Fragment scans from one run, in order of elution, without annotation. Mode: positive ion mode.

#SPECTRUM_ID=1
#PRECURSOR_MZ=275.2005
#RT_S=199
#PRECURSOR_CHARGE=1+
Peak m/z   Relative
=====================
55.0549    256
67.0549    315
69.0705    242
79.0548    257
81.0703    483
91.0546    457
93.0702    390
95.0859    341
105.0701   844
107.0857   341
109.1013   205
119.0856   751
121.1013   280
131.0854   239
133.1011   999
134.1044   203
145.1011   319
147.1168   746
149.0961   213
159.1167   249
161.1324   211
275.2003   803

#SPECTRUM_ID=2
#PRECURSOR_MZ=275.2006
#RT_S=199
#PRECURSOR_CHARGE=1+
Peak m/z   Relative
=====================
55.0549    240
67.0548    249
69.0704    219
79.0547    249
81.0703    396
83.0859    171
91.0546    400
93.0702    317
95.0858    318
105.0701   749
107.0857   361
109.1013   194
119.0856   755
121.1013   234
131.0855   241
133.1011   999
145.1011   357
147.1167   702
149.0961   195
159.1167   238
161.1323   206
275.2003   981

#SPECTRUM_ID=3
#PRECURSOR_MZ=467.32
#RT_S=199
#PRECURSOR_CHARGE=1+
Peak m/z   Relative
=====================
121.0648   999
122.0681   114
180.1017   480
181.1052   79
280.1901   97

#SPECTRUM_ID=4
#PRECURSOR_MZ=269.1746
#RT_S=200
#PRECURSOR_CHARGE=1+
Peak m/z   Relative
=====================
55.0549    125
57.0342    280
67.0548    695
69.0705    250
79.0547    410
81.0704    999
83.0860    270
91.0545    165
93.0702    739
95.0858    290
97.0652    170
107.0858   358
111.0806   90
117.0701   120
121.1013   307
131.0854   108
133.1011   156
135.1168   146
149.1325   280
159.1164   225
231.0807   105
246.0498   107

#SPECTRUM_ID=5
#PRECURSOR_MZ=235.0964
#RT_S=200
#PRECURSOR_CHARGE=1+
Peak m/z   Relative
=====================
64.0022    60
67.0549    55
79.0548    100
81.0703    43
91.0546    74
93.0703    424
94.0735    17
95.0860    33
107.0858   77
119.0859   38
121.0649   202
121.1013   112
133.1011   32
135.1172   30
191.0700   82
205.0494   23
219.0653   52
220.0730   339
221.0768   19
235.0965   999

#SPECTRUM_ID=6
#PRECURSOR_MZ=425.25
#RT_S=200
Peak m/z   Relative
=====================
63.9970    165
104.9362   10
114.0913   50
121.0650   70
175.9503   12
263.0685   20
277.2932   13
281.0829   13
425.2511   999

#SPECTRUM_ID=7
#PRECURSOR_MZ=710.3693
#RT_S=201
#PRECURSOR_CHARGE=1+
Peak m/z   Relative
=====================
245.0464   297
257.0837   89
265.0717   57
266.0605   68
267.0675   999
271.0620   85
284.0705   63
285.0779   333
295.0619   66
296.0701   43
347.1299   533
365.1407   263
383.1508   48

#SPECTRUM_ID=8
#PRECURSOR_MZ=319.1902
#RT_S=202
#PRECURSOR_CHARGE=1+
Peak m/z   Relative
=====================
121.1013   169
165.0545   999
215.1065   55
319.1902   689

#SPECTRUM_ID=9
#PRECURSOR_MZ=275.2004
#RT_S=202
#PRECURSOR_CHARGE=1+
Peak m/z   Relative
=====================
55.0549    218
67.0548    335
69.0705    279
79.0547    274
81.0703    476
83.0860    191
91.0546    484
93.0703    406
95.0859    379
105.0701   839
107.0857   398
109.1013   184
119.0857   818
121.1012   251
131.0855   267
133.1012   999
145.1011   336
147.1167   662
149.0959   173
159.1167   226
161.1324   180
275.2003   837

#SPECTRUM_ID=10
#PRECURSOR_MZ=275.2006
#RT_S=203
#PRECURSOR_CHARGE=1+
Peak m/z   Relative
=====================
55.0549    222
67.0548    254
69.0705    201
79.0548    252
81.0703    452
83.0860    178
91.0546    415
93.0702    348
95.0859    349
105.0702   749
107.0858   337
109.1014   204
119.0857   776
121.1013   224
131.0854   240
133.1012   999
145.1011   295
147.1168   661
159.1168   255
161.1324   206
257.1897   182
275.2004   922

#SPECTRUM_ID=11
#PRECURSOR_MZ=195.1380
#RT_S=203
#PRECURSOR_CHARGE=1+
Peak m/z   Relative
=====================
55.0549    177
64.0966    191
67.0548    535
69.0705    188
79.0547    306
81.0340    346
81.0704    999
83.0495    174
90.9482    136
91.0546    282
93.0703    667
95.0859    435
97.0651    155
107.0858   331
117.0701   149
131.0855   138
133.1013   354
135.1168   577
149.1324   216
159.1167   296
177.1274   168
195.1375   292

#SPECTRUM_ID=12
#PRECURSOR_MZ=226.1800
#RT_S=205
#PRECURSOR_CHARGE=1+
Peak m/z   Relative
=====================
55.0549    251
57.0705    167
67.0548    318
69.0705    356
79.0547    131
81.0703    707
83.0859    765
93.0701    228
95.0859    503
97.0653    206
97.1015    523
100.0761   143
107.0858   470
109.1014   133
111.0806   178
121.1012   352
124.1121   234
125.0961   137
163.1480   540
180.1745   999
181.1587   156
226.1802   260

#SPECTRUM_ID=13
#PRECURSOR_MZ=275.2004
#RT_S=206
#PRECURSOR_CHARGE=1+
Peak m/z   Relative
=====================
55.0549    241
63.9116    220
67.0547    295
69.0705    255
79.0547    201
81.0703    408
91.0545    461
93.0702    331
95.0858    354
105.0701   762
107.0857   338
119.0856   759
121.1013   232
131.0855   253
133.1011   939
145.1011   329
147.1167   839
149.0959   179
159.1164   268
161.1321   224
257.1898   194
275.2006   999

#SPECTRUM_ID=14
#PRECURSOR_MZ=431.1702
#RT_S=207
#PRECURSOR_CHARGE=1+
Peak m/z   Relative
=====================
114.0912   81
118.0861   77
121.0649   75
165.0900   65
248.0829   88
265.0856   90
268.1071   65
279.1010   128
280.1086   728
283.1359   65
296.1039   785
307.0966   92
308.1034   321
311.1264   999
312.1271   81
325.1073   263
339.1225   529
340.1286   715
341.0996   127
356.1245   369
371.1468   298
383.1474   132

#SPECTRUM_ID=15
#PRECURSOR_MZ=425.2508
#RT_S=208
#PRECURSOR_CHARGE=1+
Peak m/z   Relative
=====================
93.0702    33
114.0915   37
121.0649   128
131.9671   21
145.1002   25
183.9981   23
223.0076   23
378.7080   24
425.2504   999

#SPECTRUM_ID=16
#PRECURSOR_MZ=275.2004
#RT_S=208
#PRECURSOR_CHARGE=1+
Peak m/z   Relative
=====================
55.0549    207
67.0548    350
69.0704    283
79.0547    292
81.0703    431
83.0859    233
91.0546    562
93.0702    458
95.0858    409
105.0701   930
107.0857   387
109.1013   206
119.0856   867
121.1013   323
131.0855   298
133.1011   999
145.1009   337
147.1166   956
148.1196   181
159.1168   225
161.1320   245
275.2004   867

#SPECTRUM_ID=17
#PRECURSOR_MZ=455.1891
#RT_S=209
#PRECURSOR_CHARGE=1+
Peak m/z   Relative
=====================
114.0910   15
129.8543   10
336.0400   8
455.1881   999

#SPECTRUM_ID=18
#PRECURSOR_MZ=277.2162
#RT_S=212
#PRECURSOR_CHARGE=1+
Peak m/z   Relative
=====================
55.0549    250
67.0548    567
69.0704    283
71.0861    362
79.0547    538
81.0703    727
83.0859    330
91.0545    272
93.0702    999
95.0858    548
99.0807    264
105.0702   288
107.0857   708
109.1013   330
111.0805   340
119.0856   297
121.1012   413
133.1011   304
135.1167   519
147.1167   384
149.1323   260
277.2157   495

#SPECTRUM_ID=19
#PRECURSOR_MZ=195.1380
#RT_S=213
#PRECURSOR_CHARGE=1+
Peak m/z   Relative
=====================
55.0549    127
67.0548    535
69.0704    157
79.0547    289
81.0339    206
81.0703    999
83.0496    131
83.0860    131
91.0545    333
93.0702    646
95.0858    405
97.0651    150
107.0857   350
117.0700   162
121.0647   107
131.0855   205
133.1011   459
135.1167   601
149.1323   252
159.1167   301
177.1272   192
195.1378   242

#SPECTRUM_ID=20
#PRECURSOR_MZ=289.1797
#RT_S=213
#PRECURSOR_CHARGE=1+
Peak m/z   Relative
=====================
81.0702    64
95.0856    66
107.0857   60
121.0647   102
121.1013   107
123.0802   59
123.1164   106
135.0806   60
137.0596   999
149.0595   57
151.0753   54
163.0753   382
165.1272   807
166.1306   55
177.0909   60
191.1063   82
203.1065   724
211.1119   55
229.1223   58
289.1783   225

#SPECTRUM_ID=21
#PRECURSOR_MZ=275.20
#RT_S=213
Peak m/z   Relative
=====================
55.0549    180
67.0548    282
69.0704    273
79.0547    230
81.0704    405
91.0546    473
93.0703    358
95.0858    380
105.0701   999
107.0856   325
119.0856   782
121.1015   205
131.0856   242
133.1011   905
135.1169   159
145.1012   294
147.1167   790
149.0960   243
159.1171   237
161.1321   259
239.1432   316
275.2003   888

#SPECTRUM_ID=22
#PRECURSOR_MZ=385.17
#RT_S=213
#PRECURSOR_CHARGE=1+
Peak m/z   Relative
=====================
67.0548    89
72.9377    75
90.9482    85
128.9635   83
201.0352   141
211.0414   84
227.0369   78
229.0522   597
237.0572   123
239.0726   80
241.0528   141
245.0471   490
249.0566   137
255.0678   161
257.0825   227
265.0523   118
267.0674   999
283.0638   135
285.0784   419
349.1456   268
349.1958   73
367.1577   73

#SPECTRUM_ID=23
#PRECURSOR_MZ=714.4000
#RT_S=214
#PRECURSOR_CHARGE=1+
Peak m/z   Relative
=====================
227.0359   58
229.0521   50
245.0469   621
257.0833   104
259.0618   58
265.0721   42
266.0570   82
267.0675   999
268.0692   44
271.0626   80
284.0697   72
285.0781   387
331.1341   47
332.1438   49
349.1457   629
350.1502   42
367.1564   338

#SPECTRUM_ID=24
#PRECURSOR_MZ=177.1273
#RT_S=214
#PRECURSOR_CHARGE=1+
Peak m/z   Relative
=====================
67.0548    115
79.0547    121
81.0704    185
91.0546    98
93.0702    259
95.0495    52
95.0860    47
97.0650    49
105.0701   69
107.0857   118
117.0700   132
119.0858   41
121.1013   65
128.9508   40
131.0855   137
133.1011   250
135.0803   66
135.1168   85
149.0961   36
149.1323   133
159.1167   360
177.1273   999

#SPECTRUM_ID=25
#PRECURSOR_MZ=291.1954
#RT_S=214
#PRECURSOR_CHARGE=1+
Peak m/z   Relative
=====================
67.0549    555
79.0548    557
81.0704    887
93.0704    900
95.0859    628
105.0701   831
107.0860   638
109.1017   507
119.0857   999
121.0649   514
121.1013   440
123.0805   558
131.0855   536
133.1012   422
135.0803   584
137.0959   549
145.1012   467
147.0804   493
149.0962   450
161.0960   593
273.1850   692
291.1954   942

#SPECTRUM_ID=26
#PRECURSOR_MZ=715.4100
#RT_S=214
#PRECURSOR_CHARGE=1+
Peak m/z   Relative
=====================
227.0361   71
229.0519   71
245.0471   694
246.0503   62
257.0830   104
259.0631   46
266.0589   52
267.0677   999
268.0706   143
271.0625   62
273.0419   50
275.0574   51
285.0783   380
286.0815   43
349.1461   510
350.1490   113
367.1566   307
368.1597   67

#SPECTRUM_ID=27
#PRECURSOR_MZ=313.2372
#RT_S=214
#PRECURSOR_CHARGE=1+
Peak m/z   Relative
=====================
55.0185    373
55.0550    523
67.0549    887
69.0706    919
79.0548    351
81.0704    842
83.0861    546
93.0702    787
95.0860    735
97.0651    303
97.1015    715
107.0859   638
109.1013   999
119.0859   297
121.1015   445
123.0805   339
125.0962   523
133.1011   308
135.1167   344
137.0959   293
139.1117   344
149.1327   257

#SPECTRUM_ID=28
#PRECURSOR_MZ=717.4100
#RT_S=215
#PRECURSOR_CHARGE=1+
Peak m/z   Relative
=====================
158.9950   579
173.0107   223
174.9900   291
185.0107   391
189.0056   597
197.0470   239
199.0263   509
203.0211   514
241.0729   207
245.0473   591
246.0500   273
247.0475   999
265.0573   274
267.0678   680
268.0707   474
269.0685   399
285.0783   297
287.0790   195
349.1464   273
350.1490   310
351.1473   302
369.1579   271

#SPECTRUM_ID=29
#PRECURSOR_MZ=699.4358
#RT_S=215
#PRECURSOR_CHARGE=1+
Peak m/z   Relative
=====================
229.0747   142
247.0853   41
251.0947   77
269.1059   240
287.1169   40
333.1736   161
351.1844   225
369.1948   999
370.1983   91
387.2054   280

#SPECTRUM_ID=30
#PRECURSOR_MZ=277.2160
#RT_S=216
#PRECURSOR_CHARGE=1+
Peak m/z   Relative
=====================
55.0549    273
67.0548    581
69.0705    358
71.0861    282
79.0547    481
81.0703    634
83.0860    226
91.0545    195
93.0702    999
95.0859    474
105.0700   248
107.0858   704
109.1014   270
111.0806   204
119.0855   263
121.1012   436
133.1011   273
135.1167   508
147.1166   242
149.1326   275
161.1321   176
277.2158   660

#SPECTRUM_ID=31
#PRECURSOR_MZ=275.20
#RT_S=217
Peak m/z   Relative
=====================
67.0547    309
69.0705    252
79.0546    301
81.0703    552
83.0859    224
91.0546    445
93.0704    342
95.0858    351
105.0701   778
107.0859   369
109.1016   215
119.0856   807
121.0649   201
121.1013   229
131.0854   341
133.1012   914
145.1012   348
147.1168   818
149.0961   263
159.1172   270
173.1322   195
275.2002   999

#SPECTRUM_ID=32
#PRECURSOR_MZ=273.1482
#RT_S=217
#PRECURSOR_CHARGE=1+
Peak m/z   Relative
=====================
119.0855   67
131.0854   65
145.1011   42
159.0802   42
161.0959   71
171.0798   37
185.0958   122
197.0959   60
199.0751   161
203.0700   46
204.0777   66
211.1113   75
212.1184   39
213.0907   422
213.1264   46
214.0944   38
222.1035   64
227.1424   84
231.1013   37
237.1270   193
255.1375   247
273.1482   999

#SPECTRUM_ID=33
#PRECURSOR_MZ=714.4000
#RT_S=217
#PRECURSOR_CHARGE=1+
Peak m/z   Relative
=====================
227.0363   94
229.0515   48
243.0513   41
245.0469   999
246.0501   66
259.0620   53
266.0608   60
267.0677   627
271.0619   54
273.0424   72
275.0567   96
284.0693   44
285.0780   209
331.1360   53
332.1414   47
348.1384   49
349.1458   619
350.1482   43
367.1567   329
385.1653   70
399.1466   41

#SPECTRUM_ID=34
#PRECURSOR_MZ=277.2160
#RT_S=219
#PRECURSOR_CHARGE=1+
Peak m/z   Relative
=====================
55.0549    259
67.0548    572
69.0704    372
71.0861    186
79.0547    575
81.0703    635
83.0859    193
91.0545    220
93.0702    999
95.0859    519
105.0701   330
107.0857   805
109.1014   340
119.0857   381
121.1012   510
131.0857   157
133.1010   338
135.1167   448
147.1168   269
149.1323   292
161.1323   158
277.2160   670

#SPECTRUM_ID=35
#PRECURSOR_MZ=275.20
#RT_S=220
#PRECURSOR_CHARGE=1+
Peak m/z   Relative
=====================
55.0549    264
63.9978    204
67.0548    350
69.0704    272
79.0547    307
81.0704    486
91.0545    518
93.0702    381
95.0859    420
105.0701   755
107.0858   368
109.1014   179
119.0856   904
120.0889   261
121.1011   210
131.0855   411
133.1011   999
134.1042   210
145.1010   389
147.1167   542
159.1167   267
275.2003   751

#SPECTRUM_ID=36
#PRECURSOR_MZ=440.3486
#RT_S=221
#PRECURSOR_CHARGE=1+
Peak m/z   Relative
=====================
60.0563    999
69.0704    148
71.0860    81
97.1016    82
98.0965    85
99.0807    79
125.0960   97
128.1182   937
189.1122   46
294.2423   78
351.0897   42
354.2772   187
372.2856   45
422.3358   42
440.3474   373

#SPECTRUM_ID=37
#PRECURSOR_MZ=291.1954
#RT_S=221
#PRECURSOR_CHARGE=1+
Peak m/z   Relative
=====================
55.0550    370
67.0549    533
79.0547    548
81.0705    527
91.0546    512
93.0702    637
95.0858    565
105.0699   502
107.0857   608
109.1015   335
119.0857   780
121.0647   407
131.0857   542
133.1010   800
135.0803   661
145.1006   660
147.0804   528
149.0958   672
157.1008   382
161.0961   999
245.1899   617
273.1848   840

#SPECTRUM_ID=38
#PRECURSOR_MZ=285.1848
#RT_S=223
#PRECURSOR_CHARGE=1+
Peak m/z   Relative
=====================
95.0859    12
107.0856   15
121.0648   160
133.1008   14
155.0853   17
159.0802   16
159.1164   16
171.0805   30
173.0953   20
197.0951   18
199.1120   20
211.1117   21
213.1270   40
225.1277   13
239.1427   24
267.1739   310
268.1769   31
285.1844   999

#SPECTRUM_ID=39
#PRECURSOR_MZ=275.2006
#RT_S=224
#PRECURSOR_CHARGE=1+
Peak m/z   Relative
=====================
55.0549    218
64.0008    192
67.0549    246
69.0705    216
79.0547    251
81.0703    465
91.0546    457
93.0703    376
95.0859    371
105.0701   874
107.0858   253
109.1014   201
119.0857   802
121.1013   217
131.0855   291
133.1011   921
145.1011   290
147.1167   703
149.0960   237
159.1167   272
161.1322   212
275.2003   999

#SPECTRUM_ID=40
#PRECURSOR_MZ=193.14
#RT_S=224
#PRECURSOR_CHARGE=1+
Peak m/z   Relative
=====================
72.0449    40
100.0760   76
119.0493   999
120.0525   163
193.1416   111

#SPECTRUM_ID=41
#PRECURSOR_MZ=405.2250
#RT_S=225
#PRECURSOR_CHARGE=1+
Peak m/z   Relative
=====================
50.6258    49
53.4119    57
59.6227    58
64.5798    351
64.5836    235
75.2818    67
96.7673    66
99.4177    58
101.2168   57
102.3211   53
104.3116   51
134.1316   66
177.8301   59
405.2232   999

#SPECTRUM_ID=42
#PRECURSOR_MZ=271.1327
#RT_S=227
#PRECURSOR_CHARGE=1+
Peak m/z   Relative
=====================
187.0050   62
201.0546   313
201.0908   451
202.0607   69
211.0756   78
211.1115   68
214.0621   207
215.0688   115
225.1277   76
228.0776   94
229.0858   999
253.1222   106
261.0410   92
271.1331   444

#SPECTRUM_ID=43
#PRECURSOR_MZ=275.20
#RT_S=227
Peak m/z   Relative
=====================
55.0549    265
67.0548    244
69.0704    281
79.0547    223
81.0703    418
83.0859    207
91.0547    509
93.0703    372
95.0860    379
105.0700   906
107.0858   353
119.0855   971
121.1013   270
131.0855   309
133.1011   999
145.1012   405
147.1167   785
159.1168   400
161.1326   260
173.1326   196
257.1903   213
275.2000   998

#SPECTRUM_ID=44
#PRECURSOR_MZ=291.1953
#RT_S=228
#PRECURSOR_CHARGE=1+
Peak m/z   Relative
=====================
55.0549    488
67.0548    599
79.0548    512
81.0703    962
91.0545    432
93.0703    618
95.0858    558
105.0701   394
107.0856   619
109.0649   446
117.0701   396
119.0857   880
121.0647   579
131.0853   806
133.1008   390
135.0804   790
145.1009   754
147.0803   899
149.0959   867
161.0960   999
273.1847   646
291.1945   651

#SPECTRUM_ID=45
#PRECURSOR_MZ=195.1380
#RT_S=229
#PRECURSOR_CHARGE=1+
Peak m/z   Relative
=====================
55.0548    159
67.0548    616
69.0704    163
79.0547    360
81.0339    672
81.0703    999
83.0496    245
91.0546    336
93.0702    760
95.0858    533
97.0651    181
107.0857   411
117.0699   231
121.0648   271
121.1010   188
131.0854   193
133.1011   401
135.1167   651
149.1323   342
159.1165   303
177.1275   206
195.1374   286

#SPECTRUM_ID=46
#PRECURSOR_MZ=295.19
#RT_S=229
Peak m/z   Relative
=====================
55.0185    533
55.0549    388
67.0547    562
69.0705    362
71.0861    311
79.0546    388
81.0703    709
83.0859    449
91.0546    379
93.0702    703
95.0494    483
95.0858    608
97.0650    519
105.0701   411
107.0858   548
111.0806   999
119.0856   345
121.1011   305
133.1011   524
147.1166   327
151.1116   296
165.1272   381

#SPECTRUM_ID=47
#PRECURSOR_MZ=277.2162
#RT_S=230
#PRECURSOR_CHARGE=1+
Peak m/z   Relative
=====================
55.0185    419
55.0549    395
67.0548    652
69.0704    324
71.0861    252
79.0546    460
81.0703    825
83.0859    403
91.0546    364
93.0702    999
95.0858    594
105.0700   356
107.0857   668
109.1013   368
111.0806   898
119.0856   335
121.1012   597
133.1011   511
135.1167   473
147.1167   427
149.1324   344
277.2160   485

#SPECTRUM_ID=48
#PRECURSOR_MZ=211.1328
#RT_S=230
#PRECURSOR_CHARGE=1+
Peak m/z   Relative
=====================
55.0549    230
67.0548    231
69.0705    103
79.0547    203
81.0340    999
81.0703    321
83.0496    468
83.0859    397
91.0546    242
93.0702    205
95.0495    326
95.0858    134
97.1015    136
105.0702   199
119.0856   224
129.0697   105
131.0855   139
133.1014   148
147.1167   175
157.1010   160
175.1113   153
193.1223   177

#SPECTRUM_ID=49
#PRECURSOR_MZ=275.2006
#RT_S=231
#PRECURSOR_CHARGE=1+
Peak m/z   Relative
=====================
55.0549    188
67.0548    220
69.0705    191
79.0547    199
81.0703    378
83.0860    160
91.0546    437
93.0702    273
95.0858    252
105.0701   721
107.0857   224
119.0856   698
121.1013   174
131.0854   242
133.1011   999
145.1011   298
147.1166   610
149.0960   129
159.1166   247
161.1325   166
173.1322   118
275.2002   669

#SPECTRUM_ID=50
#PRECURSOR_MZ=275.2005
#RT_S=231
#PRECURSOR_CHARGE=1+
Peak m/z   Relative
=====================
55.0549    259
67.0548    397
69.0704    255
79.0547    340
81.0703    534
83.0860    200
91.0546    459
93.0702    541
95.0859    393
105.0701   748
107.0858   415
111.0805   207
119.0856   753
121.1013   324
131.0855   272
133.1012   999
135.1168   228
145.1011   344
147.1167   659
159.1169   227
161.1324   227
275.2004   511

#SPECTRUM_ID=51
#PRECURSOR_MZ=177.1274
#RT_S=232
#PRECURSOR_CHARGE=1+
Peak m/z   Relative
=====================
67.0548    105
69.0703    63
79.0546    119
81.0703    219
83.0857    52
91.0545    104
93.0702    287
95.0496    49
95.0858    140
97.0649    53
105.0700   58
107.0858   187
117.0700   128
121.1011   241
128.9507   59
131.0855   143
133.1011   243
135.0807   45
135.1167   98
149.1325   161
159.1167   393
177.1272   999

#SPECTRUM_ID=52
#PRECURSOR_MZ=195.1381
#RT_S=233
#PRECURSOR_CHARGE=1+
Peak m/z   Relative
=====================
55.0550    134
67.0548    565
69.0705    144
79.0547    349
81.0340    682
81.0704    999
83.0496    257
91.0546    303
93.0703    714
95.0859    502
97.0651    174
107.0858   289
117.0702   214
121.0650   228
121.1012   129
131.0854   197
133.1012   369
135.1168   554
149.1325   266
159.1167   279
177.1272   234
195.1381   250

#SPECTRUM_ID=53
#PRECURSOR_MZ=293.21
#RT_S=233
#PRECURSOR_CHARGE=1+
Peak m/z   Relative
=====================
55.0550    119
67.0549    212
69.0703    112
71.0861    248
81.0704    222
83.0859    103
93.0704    191
95.0495    360
95.0859    296
99.0807    141
105.0702   105
107.0857   155
109.1013   170
119.0859   140
121.1014   119
133.1012   135
151.1117   999
159.1167   94
163.1116   97
165.1274   108
275.2001   96
293.2111   597

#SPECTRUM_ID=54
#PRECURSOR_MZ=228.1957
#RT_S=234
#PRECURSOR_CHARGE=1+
Peak m/z   Relative
=====================
55.0549    206
57.0341    58
67.0548    504
69.0705    207
71.0497    58
79.0547    58
81.0704    442
83.0860    416
85.0653    62
93.0703    111
95.0859    999
97.1016    231
107.0858   71
109.1014   809
111.0806   64
119.0857   140
123.1169   87
133.1014   139
147.1167   63
175.1481   172
210.1853   55
212.0652   357

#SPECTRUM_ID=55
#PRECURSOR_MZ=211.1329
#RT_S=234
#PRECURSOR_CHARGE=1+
Peak m/z   Relative
=====================
55.0549    226
67.0548    237
79.0547    234
81.0340    999
81.0703    345
83.0496    441
83.0860    437
91.0546    280
93.0702    185
95.0495    356
95.0858    189
97.1015    152
105.0701   255
107.0857   125
119.0856   240
129.0699   154
131.0855   143
133.1010   166
147.1166   190
157.1011   180
175.1114   138
193.1222   196

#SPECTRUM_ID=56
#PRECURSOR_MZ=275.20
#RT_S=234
Peak m/z   Relative
=====================
55.0549    261
67.0549    315
69.0704    238
79.0546    235
81.0703    352
83.0860    187
91.0546    412
93.0702    349
95.0859    384
105.0701   810
107.0858   358
117.0703   170
119.0856   678
121.1013   205
131.0856   294
133.1011   999
145.1010   345
147.1167   802
149.0964   173
159.1167   304
161.1317   219
275.2002   917

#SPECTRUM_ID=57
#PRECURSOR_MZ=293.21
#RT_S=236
Peak m/z   Relative
=====================
55.0549    230
64.0932    226
67.0548    372
69.0705    243
71.0861    282
79.0548    261
81.0704    423
83.0859    234
91.0546    237
93.0702    388
95.0495    713
95.0859    451
105.0701   272
107.0858   380
109.1013   250
119.0857   278
133.1011   243
149.0961   254
151.1116   999
163.1115   256
275.1996   297
293.2105   649

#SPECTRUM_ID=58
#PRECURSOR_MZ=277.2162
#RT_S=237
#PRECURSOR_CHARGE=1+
Peak m/z   Relative
=====================
55.0549    205
67.0548    473
69.0704    302
79.0547    483
81.0703    608
83.0859    188
91.0546    189
93.0702    999
95.0858    559
105.0701   283
107.0858   697
109.1014   519
119.0857   321
121.1013   659
133.1013   328
135.1168   498
137.0958   188
145.1010   143
147.1168   267
149.1324   326
161.1326   162
277.2159   502

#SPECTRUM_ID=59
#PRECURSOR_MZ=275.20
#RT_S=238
Peak m/z   Relative
=====================
55.0549    205
67.0548    322
69.0704    244
79.0547    238
81.0703    503
91.0546    511
93.0702    307
95.0859    406
105.0701   878
107.0857   363
109.1014   177
119.0857   920
121.1012   265
125.0961   198
131.0857   309
133.1011   952
145.1011   374
147.1166   766
159.1163   263
161.1322   249
173.1323   192
275.2003   999

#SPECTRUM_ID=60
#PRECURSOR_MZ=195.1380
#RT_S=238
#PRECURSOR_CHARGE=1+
Peak m/z   Relative
=====================
67.0548    564
69.0704    169
79.0547    352
81.0339    466
81.0703    999
83.0496    248
83.0858    172
91.0546    316
93.0702    663
95.0858    451
97.0652    192
107.0858   325
117.0699   166
121.0650   182
121.1012   151
131.0856   177
133.1010   396
135.1168   631
149.1322   243
159.1166   281
177.1272   197
195.1379   269

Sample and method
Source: Euphorbiaceae
Instrument: Q-Exactive Plus
Preparation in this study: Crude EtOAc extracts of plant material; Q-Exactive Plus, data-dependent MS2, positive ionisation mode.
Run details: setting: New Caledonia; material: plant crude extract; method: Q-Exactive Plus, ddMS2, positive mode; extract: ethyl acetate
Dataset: New Caledonian Euphorbiaceae part1
Tags: euphorbiaceae, new-caledonia
